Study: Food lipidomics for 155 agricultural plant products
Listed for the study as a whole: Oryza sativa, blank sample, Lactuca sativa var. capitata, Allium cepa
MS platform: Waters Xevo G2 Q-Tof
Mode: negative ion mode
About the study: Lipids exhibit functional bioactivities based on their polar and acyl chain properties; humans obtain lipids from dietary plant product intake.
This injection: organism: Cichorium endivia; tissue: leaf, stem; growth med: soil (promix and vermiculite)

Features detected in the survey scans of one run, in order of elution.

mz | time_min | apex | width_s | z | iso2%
255.823 | 2.81 | 3.0e2 | 1 | - | -
257.819 | 2.81 | 2.8e2 | 3 | - | -
413.328 | 2.81 | 2.0e2 | 2 | - | -
671.470 | 2.82 | 6.1e2 | 5 | - | -
997.556 | 2.82 | 3.5e2 | 3 | - | -
158.975 | 2.83 | 4.5e2 | 6 | - | -
195.812 | 2.83 | 5.5e2 | 5 | - | -
142.883 | 2.83 | 2.6e2 | 3 | - | -
221.846 | 2.83 | 3.8e2 | 3 | - | -
201.800 | 2.83 | 3.1e2 | 3 | - | -
799.504 | 2.83 | 1.6e2 | 2 | - | -
880.431 | 2.84 | 2.7e2 | 1 | - | -
162.839 | 2.84 | 2.0e2 | 4 | - | -
602.179 | 2.84 | 3.7e2 | 2 | - | -
257.818 | 2.84 | 3.1e2 | 2 | - | -
671.460 | 2.85 | 4.3e2 | 4 | - | -
691.432 | 2.85 | 3.0e2 | 2 | - | -
160.845 | 2.85 | 2.2e2 | 2 | - | -
745.477 | 2.85 | 1.9e2 | 2 | - | -
604.172 | 2.86 | 3.3e2 | 1 | - | -
762.480 | 2.86 | 2.3e2 | 2 | - | -
645.411 | 2.86 | 2.1e2 | 2 | - | -
697.469 | 2.86 | 1.9e2 | 2 | - | -
853.526 | 2.86 | 1.6e2 | 2 | - | -
787.492 | 2.87 | 4.1e2 | 2 | 1 | -
851.505 | 2.87 | 2.8e2 | 2 | - | -
759.499 | 2.88 | 4.2e2 | 3 | - | -
443.328 | 2.88 | 2.1e2 | 3 | - | -
762.264 | 2.88 | 2.0e2 | 2 | - | -
356.169 | 2.89 | 3.3e2 | 2 | - | -
199.804 | 2.89 | 7.2e2 | 2 | - | -
221.843 | 2.89 | 5.3e2 | 4 | - | -
255.823 | 2.89 | 4.2e2 | 3 | - | -
355.153 | 2.89 | 2.8e2 | 2 | - | -
746.475 | 2.89 | 1.7e2 | 1 | - | -
560.153 | 2.90 | 2.7e2 | 2 | - | -
728.440 | 2.90 | 2.5e2 | 2 | - | -
106.042 | 2.90 | 2.2e2 | 5 | - | -
256.236 | 2.90 | 4.9e2 | 2 | - | -
954.500 | 2.90 | 1.5e2 | 3 | - | -
158.976 | 2.91 | 6.4e2 | 7 | - | -
669.447 | 2.91 | 2.3e2 | 3 | - | -
107.024 | 2.91 | 1.6e2 | 3 | - | -
195.813 | 2.91 | 5.7e2 | 2 | - | -
758.461 | 2.91 | 1.6e2 | 2 | - | -
526.178 | 2.92 | 3.6e2 | 2 | - | -
144.883 | 2.92 | 2.5e2 | 5 | - | -
133.040 | 2.92 | 2.0e2 | 2 | - | -
562.149 | 2.92 | 3.9e2 | 2 | - | -
370.305 | 2.92 | 2.9e2 | 1 | - | -
499.237 | 2.92 | 2.9e2 | 2 | - | -
342.273 | 2.92 | 2.1e2 | 1 | - | -
769.436 | 2.92 | 1.6e2 | 1 | - | -
560.168 | 2.92 | 1.5e2 | 2 | - | -
849.522 | 2.92 | 2.6e2 | 2 | - | -
810.453 | 2.92 | 1.8e2 | 1 | - | -
180.840 | 2.93 | 7.1e2 | 3 | - | -
759.484 | 2.93 | 3.0e2 | 2 | - | -
868.505 | 2.93 | 7.3e2 | 4 | 1 | -
671.468 | 2.93 | 6.9e2 | 19 | - | -
847.517 | 2.93 | 1.6e2 | 3 | - | -
327.293 | 2.94 | 2.7e2 | 3 | - | -
874.554 | 2.94 | 2.6e2 | 3 | - | -
757.489 | 2.94 | 2.2e2 | 3 | - | -
890.561 | 2.94 | 2.0e2 | 2 | - | -
857.530 | 2.94 | 5.3e2 | 4 | - | -
966.502 | 2.94 | 1.8e2 | 4 | - | -
606.419 | 2.95 | 2.6e2 | 5 | - | -
907.437 | 2.95 | 2.6e2 | 5 | - | -
831.499 | 2.95 | 2.4e2 | 4 | - | -
874.519 | 2.95 | 2.3e2 | 4 | - | -
809.455 | 2.95 | 2.2e2 | 3 | - | -
848.515 | 2.95 | 1.8e2 | 7 | - | -
903.493 | 2.95 | 6.2e2 | 4 | 1 | -
695.458 | 2.96 | 4.1e2 | 7 | - | -
950.497 | 2.96 | 4.1e2 | 5 | - | -
824.483 | 2.96 | 3.7e2 | 4 | - | -
878.419 | 2.96 | 1.8e2 | 3 | - | -
865.530 | 2.97 | 1.8e2 | 4 | - | -
605.407 | 2.98 | 6.1e2 | 5 | - | -
1245.857 | 2.98 | 5.7e2 | 3 | 1 | -
854.525 | 2.98 | 3.1e2 | 4 | - | -
916.392 | 2.98 | 2.2e2 | 3 | - | -
877.532 | 2.98 | 2.0e2 | 3 | - | -
834.518 | 2.99 | 6.4e2 | 4 | - | -
758.469 | 3.00 | 2.5e2 | 4 | - | -
829.519 | 3.00 | 2.2e2 | 5 | - | -
257.816 | 3.00 | 2.1e2 | 4 | - | -
1244.863 | 3.00 | 2.0e2 | 3 | - | -
911.686 | 3.01 | 6.4e2 | 2 | - | -
180.834 | 3.01 | 5.2e2 | 6 | - | -
555.268 | 3.01 | 4.0e2 | 4 | - | -
656.292 | 3.01 | 2.9e2 | 3 | - | -
617.417 | 3.02 | 2.8e2 | 3 | - | -
601.264 | 3.02 | 1.5e2 | 3 | - | -
575.247 | 3.03 | 1.6e2 | 3 | - | -
620.188 | 3.04 | 4.0e2 | 2 | - | -
221.845 | 3.04 | 2.6e2 | 5 | - | -
148.050 | 3.04 | 1.8e2 | 5 | - | -
676.196 | 3.04 | 1.7e2 | 6 | - | -
841.552 | 3.05 | 4.8e2 | 2 | - | -
255.826 | 3.05 | 2.7e2 | 3 | - | -
671.477 | 3.06 | 5.0e2 | 4 | - | -
835.459 | 3.06 | 2.7e2 | 3 | - | -
693.446 | 3.06 | 2.5e2 | 4 | - | -
840.549 | 3.06 | 6.3e2 | 7 | - | -
219.847 | 3.06 | 5.2e2 | 3 | - | -
442.370 | 3.06 | 4.5e2 | 2 | - | -
945.585 | 3.06 | 2.8e2 | 4 | - | -
861.574 | 3.06 | 2.4e2 | 2 | - | -
645.403 | 3.07 | 2.9e2 | 2 | - | -
123.056 | 3.07 | 2.8e2 | 2 | - | -
673.485 | 3.07 | 2.7e2 | 2 | - | -
991.569 | 3.07 | 2.2e2 | 3 | - | -
497.344 | 3.07 | 2.1e2 | 2 | - | -
836.487 | 3.07 | 2.0e2 | 3 | - | -
967.559 | 3.07 | 1.6e2 | 3 | - | -
672.480 | 3.08 | 2.8e2 | 5 | - | -
965.564 | 3.08 | 2.2e2 | 4 | - | -
956.510 | 3.08 | 2.5e2 | 1 | - | -
957.543 | 3.08 | 2.1e2 | 2 | - | -
973.571 | 3.08 | 2.1e2 | 1 | - | -
805.532 | 3.09 | 2.6e2 | 1 | - | -
832.537 | 3.09 | 1.9e2 | 2 | - | -
885.568 | 3.09 | 1.9e2 | 5 | - | -
199.805 | 3.09 | 4.1e2 | 4 | - | -
930.603 | 3.09 | 4.1e2 | 2 | - | -
693.458 | 3.09 | 3.3e2 | 11 | - | -
929.592 | 3.09 | 2.9e2 | 2 | - | -
195.812 | 3.09 | 6.0e2 | 9 | - | -
824.544 | 3.09 | 2.4e2 | 2 | - | -
672.470 | 3.09 | 2.1e2 | 7 | - | -
124.050 | 3.09 | 1.6e2 | 2 | - | -
142.885 | 3.10 | 2.1e2 | 12 | - | -
691.425 | 3.10 | 1.5e2 | 1 | - | -
840.557 | 3.10 | 2.4e2 | 2 | - | -
843.555 | 3.11 | 3.9e2 | 2 | - | -
695.466 | 3.11 | 5.5e2 | 7 | - | -
158.975 | 3.11 | 5.4e2 | 4 | - | -
696.473 | 3.11 | 4.1e2 | 2 | - | -
823.478 | 3.11 | 3.0e2 | 1 | - | -
829.515 | 3.11 | 2.2e2 | 4 | - | -
197.806 | 3.11 | 6.5e2 | 2 | - | -
825.505 | 3.12 | 4.7e2 | 2 | - | -
174.955 | 3.12 | 1.6e2 | 2 | - | -
852.514 | 3.13 | 4.0e2 | 3 | 1 | -
805.520 | 3.13 | 3.7e2 | 3 | - | -
887.495 | 3.13 | 3.3e2 | 1 | - | -
949.514 | 3.13 | 1.7e2 | 2 | - | -
827.516 | 3.13 | 7.1e2 | 4 | - | -
812.481 | 3.14 | 5.9e2 | 3 | 1 | -
199.809 | 3.14 | 4.0e2 | 4 | - | -
148.055 | 3.14 | 2.8e2 | 1 | - | -
694.450 | 3.14 | 2.6e2 | 6 | - | -
617.405 | 3.15 | 2.2e2 | 3 | - | -
822.541 | 3.15 | 1.8e2 | 4 | - | -
792.534 | 3.15 | 1.6e2 | 3 | - | -
789.526 | 3.17 | 1.8e2 | 3 | - | -
838.768 | 3.19 | 6.1e2 | 5 | - | -
634.433 | 3.19 | 4.0e2 | 6 | - | -
979.354 | 3.20 | 3.6e2 | 5 | - | -
964.349 | 3.20 | 3.3e2 | 4 | - | -
939.409 | 3.21 | 2.8e2 | 7 | - | -
789.470 | 3.23 | 5.6e2 | 4 | - | -
144.882 | 3.23 | 3.3e2 | 10 | - | -
905.471 | 3.24 | 3.4e2 | 8 | - | -
320.720 | 3.24 | 3.3e2 | 5 | - | -
221.842 | 3.24 | 2.9e2 | 4 | - | -
854.493 | 3.25 | 4.5e2 | 6 | - | -
322.717 | 3.25 | 2.5e2 | 11 | - | -
818.561 | 3.26 | 4.2e2 | 7 | 1 | -
763.456 | 3.27 | 6.1e2 | 5 | - | -
804.487 | 3.27 | 1.9e2 | 8 | - | -
665.413 | 3.30 | 7.3e2 | 4 | - | -
795.517 | 3.30 | 2.3e2 | 5 | - | -
672.465 | 3.32 | 2.8e2 | 5 | - | -
695.476 | 3.34 | 5.4e2 | 7 | - | -
625.405 | 3.34 | 3.0e2 | 6 | - | -
693.453 | 3.34 | 2.7e2 | 11 | - | -
158.975 | 3.35 | 3.4e2 | 11 | - | -
981.381 | 3.35 | 2.5e2 | 9 | - | -
940.445 | 3.37 | 4.8e2 | 5 | - | -
470.352 | 3.37 | 3.6e2 | 4 | - | -
983.376 | 3.38 | 2.4e2 | 3 | - | -
635.454 | 3.41 | 6.2e2 | 5 | - | -
136.055 | 3.41 | 1.9e2 | 7 | - | -
109.040 | 3.43 | 7.0e2 | 18 | - | -
671.466 | 3.45 | 4.5e2 | 8 | - | -
953.545 | 3.45 | 3.0e2 | 5 | - | -
767.491 | 3.46 | 5.5e2 | 11 | - | -
806.498 | 3.46 | 4.1e2 | 6 | - | -
729.474 | 3.46 | 2.2e2 | 7 | - | -
800.548 | 3.48 | 5.1e2 | 7 | - | -
1449.957 | 3.53 | 5.5e2 | 9 | - | -
657.351 | 3.53 | 4.0e2 | 7 | - | -
762.516 | 3.62 | 4.2e2 | 7 | - | -
669.457 | 3.65 | 6.6e2 | 6 | - | -
485.285 | 3.65 | 2.4e2 | 11 | - | -
794.507 | 3.69 | 5.3e2 | 14 | - | -
180.840 | 3.69 | 4.4e2 | 11 | - | -
